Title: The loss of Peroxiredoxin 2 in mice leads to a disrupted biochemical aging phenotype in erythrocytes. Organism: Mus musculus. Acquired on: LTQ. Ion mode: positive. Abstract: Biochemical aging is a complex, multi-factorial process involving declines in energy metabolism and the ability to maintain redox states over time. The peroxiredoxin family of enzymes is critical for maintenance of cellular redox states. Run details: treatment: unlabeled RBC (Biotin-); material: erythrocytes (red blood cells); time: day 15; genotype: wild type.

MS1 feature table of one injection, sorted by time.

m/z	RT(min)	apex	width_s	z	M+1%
583.9	4.74	3.5e4	2	-	-
589.2	4.74	2.5e4	2	-	-
739.9	4.74	2.3e4	3	-	-
590.3	4.74	2.2e4	2	-	-
593.1	4.74	2.0e4	5	-	-
733.8	4.74	1.5e4	2	-	-
714.1	4.74	1.0e4	3	-	-
750.5	4.74	3.3e4	2	-	-
761.2	4.74	3.0e4	3	-	-
118.2	4.74	2.0e4	4	-	-
756.2	4.74	1.6e4	3	-	-
740.4	4.74	1.4e4	3	-	-
467.2	4.74	9.7e3	5	-	-
484.2	4.75	7.0e4	2	1	42
489.3	4.75	6.2e4	2	1	34
608.4	4.75	5.6e4	3	1	43
598.1	4.75	3.8e4	2	-	-
513.6	4.75	1.6e4	3	-	-
746.8	4.75	1.3e4	3	-	-
514.4	4.75	1.2e4	4	-	-
400.6	4.75	1.1e4	3	-	-
771.2	4.76	6.7e4	2	-	-
614.5	4.76	5.3e4	2	-	-
610.3	4.76	4.3e4	2	-	-
616.9	4.76	4.2e4	2	-	-
606.2	4.76	2.4e4	3	-	-
520.9	4.76	2.2e4	2	-	-
509.9	4.76	1.8e4	3	-	-
519.1	4.76	1.6e4	4	-	-
763.8	4.76	1.3e4	2	-	-
634.9	4.76	7.5e4	2	-	-
782.2	4.76	7.5e4	1	-	-
627.8	4.76	5.5e4	3	-	-
533.4	4.76	4.9e4	2	-	-
784.5	4.76	4.6e4	3	-	-
619.0	4.76	3.8e4	2	-	-
527.5	4.76	3.1e4	2	-	-
773.6	4.76	2.6e4	2	-	-
510.6	4.76	2.0e4	2	-	-
796.1	4.76	2.0e4	3	1	48
349.2	4.76	9.9e3	6	-	-
793.3	4.77	8.4e4	2	1	68
535.7	4.77	7.0e4	2	-	-
410.8	4.77	6.2e4	7	-	-
643.3	4.77	6.0e4	2	-	-
543.8	4.77	5.1e4	2	-	-
536.5	4.77	4.6e4	2	1	54
641.2	4.77	4.5e4	3	-	-
544.8	4.77	4.2e4	2	-	-
540.2	4.77	3.1e4	4	-	-
526.2	4.77	1.1e4	2	-	-
495.7	4.77	9.6e3	2	-	-
645.5	4.78	7.1e4	4	-	-
652.4	4.78	7.0e4	2	1	61
636.8	4.78	5.3e4	2	-	-
534.8	4.78	5.2e4	2	-	-
644.6	4.78	4.9e4	3	-	-
806.5	4.78	4.6e4	2	-	-
307.2	4.78	4.6e4	2	1	35
633.4	4.78	4.3e4	3	-	-
624.4	4.78	3.4e4	3	-	-
230.1	4.78	3.3e4	3	-	-
791.5	4.78	1.9e4	2	-	-
799.6	4.78	1.9e4	2	-	-
524.1	4.78	1.5e4	6	-	-
789.4	4.78	1.2e4	4	-	-
188.1	4.78	7.0e4	2	-	-
821.7	4.78	3.6e4	2	-	-
552.7	4.78	3.6e4	2	-	-
193.2	4.78	2.8e4	11	-	-
538.3	4.78	1.5e4	2	-	-
264.3	4.78	1.3e4	4	-	-
393.1	4.78	1.1e4	5	-	-
547.2	4.79	7.6e4	2	-	-
651.2	4.79	7.2e4	2	-	-
554.3	4.79	7.1e4	2	1	23
837.4	4.79	7.0e4	2	1	72
833.4	4.79	5.7e4	1	1	64
836.4	4.79	3.7e4	3	-	-
824.3	4.79	3.7e4	2	1	27
545.7	4.79	3.4e4	2	-	-
260.1	4.79	3.1e4	2	-	-
310.2	4.79	1.3e4	3	-	-
291.2	4.79	1.2e4	4	-	-
839.6	4.80	6.9e4	2	-	-
255.3	4.80	5.3e4	3	-	-
669.0	4.80	4.1e4	3	-	-
831.2	4.80	2.7e4	1	-	-
238.1	4.80	1.5e4	5	-	-
322.0	4.80	1.3e4	3	-	-
332.2	4.80	1.1e4	5	-	-
696.3	4.80	8.5e4	3	-	-
866.1	4.80	6.5e4	2	-	-
577.5	4.80	6.4e4	3	-	-
272.2	4.80	4.7e4	2	-	-
266.2	4.80	4.5e4	2	-	-
277.3	4.80	2.5e4	2	-	-
328.4	4.80	1.8e4	2	-	-
341.1	4.80	1.2e4	6	-	-
707.3	4.81	7.4e4	2	-	-
698.4	4.81	6.6e4	2	-	-
881.2	4.81	6.5e4	2	-	-
585.2	4.81	6.1e4	3	-	-
589.6	4.81	6.0e4	3	-	-
687.9	4.81	5.2e4	2	-	-
857.5	4.81	3.8e4	2	-	-
864.0	4.81	2.5e4	2	-	-
856.4	4.81	1.4e4	3	-	-
707.9	4.82	8.1e4	3	-	-
703.9	4.82	7.7e4	2	-	-
592.2	4.82	6.4e4	4	-	-
890.7	4.82	1.9e4	3	-	-
450.2	4.82	1.8e4	2	-	-
369.4	4.82	1.5e4	2	-	-
606.8	4.82	7.4e4	2	-	-
611.7	4.82	7.3e4	3	-	-
916.7	4.82	4.7e4	2	-	-
721.4	4.82	3.8e4	2	-	-
889.2	4.82	3.4e4	2	-	-
921.6	4.82	2.8e4	2	-	-
408.0	4.82	1.1e4	2	-	-
733.8	4.83	5.3e4	1	-	-
525.8	4.83	3.6e4	3	-	-
534.4	4.83	3.5e4	2	-	-
533.4	4.83	3.5e4	2	-	-
240.1	4.83	3.3e4	2	-	-
447.6	4.83	2.9e4	2	-	-
640.9	4.84	7.9e4	3	-	-
642.9	4.84	6.7e4	4	-	-
767.0	4.84	5.8e4	2	-	-
749.4	4.84	5.3e4	2	-	-
543.7	4.84	5.1e4	3	-	-
936.4	4.84	5.0e4	2	-	-
742.2	4.84	4.8e4	2	-	-
544.4	4.84	4.5e4	2	-	-
538.9	4.84	3.9e4	3	-	-
525.4	4.84	3.1e4	3	-	-
538.1	4.84	3.0e4	2	-	-
373.0	4.84	1.6e4	3	-	-
934.6	4.84	1.3e4	3	-	-
657.2	4.84	7.7e4	2	-	-
568.0	4.84	7.7e4	4	-	-
787.7	4.84	7.6e4	2	-	-
228.2	4.84	7.3e4	2	-	-
656.3	4.84	7.1e4	4	-	-
765.4	4.84	7.0e4	2	-	-
641.6	4.84	6.8e4	2	-	-
754.9	4.84	6.8e4	2	-	-
775.4	4.84	6.5e4	2	-	-
549.1	4.84	6.4e4	1	-	-
626.3	4.84	6.3e4	4	-	-
780.9	4.84	5.2e4	2	-	-
751.3	4.84	4.1e4	2	-	-
949.8	4.84	4.1e4	2	-	-
959.5	4.84	4.1e4	2	-	-
768.8	4.84	3.7e4	2	-	-
282.3	4.84	3.1e4	3	-	-
547.9	4.84	2.9e4	1	-	-
980.1	4.84	2.6e4	2	-	-
655.5	4.85	7.4e4	2	-	-
556.8	4.85	7.3e4	2	-	-
784.4	4.85	6.4e4	2	1	45
557.5	4.85	5.4e4	2	-	-
793.3	4.85	4.3e4	3	1	58
560.3	4.85	4.0e4	3	-	-
791.9	4.85	3.9e4	2	-	-
808.1	4.85	3.7e4	3	1	46
804.1	4.85	3.0e4	2	-	-
760.0	4.85	2.9e4	4	-	-
593.3	4.86	8.4e4	2	-	-
806.5	4.86	8.2e4	2	-	-
659.2	4.86	8.1e4	2	-	-
584.6	4.86	7.8e4	1	-	-
591.1	4.86	7.6e4	2	-	-
586.8	4.86	7.2e4	3	-	-
673.1	4.86	6.3e4	3	-	-
677.8	4.86	6.3e4	2	-	-
578.5	4.86	5.7e4	2	-	-
798.8	4.86	4.8e4	2	-	-
693.9	4.86	3.7e4	2	-	-
572.7	4.86	1.8e4	4	-	-
128.3	4.86	1.7e4	26	-	-
377.4	4.86	1.5e4	4	-	-
823.9	4.86	6.7e4	2	-	-
832.2	4.86	6.3e4	2	-	-
605.2	4.86	6.3e4	3	-	-
686.2	4.86	6.1e4	3	1	39
833.0	4.86	5.6e4	2	-	-
835.4	4.86	4.7e4	2	-	-
841.0	4.86	4.5e4	1	1	80
589.1	4.86	4.5e4	2	-	-
604.1	4.86	3.9e4	2	-	-
825.5	4.86	1.9e4	3	-	-
506.3	4.86	1.5e4	4	-	-
856.1	4.86	1.3e4	4	-	-
725.8	4.87	6.2e4	2	-	-
712.6	4.87	5.5e4	2	-	-
613.3	4.87	4.5e4	2	-	-
459.3	4.87	3.6e4	3	-	-
849.8	4.87	3.3e4	2	-	-
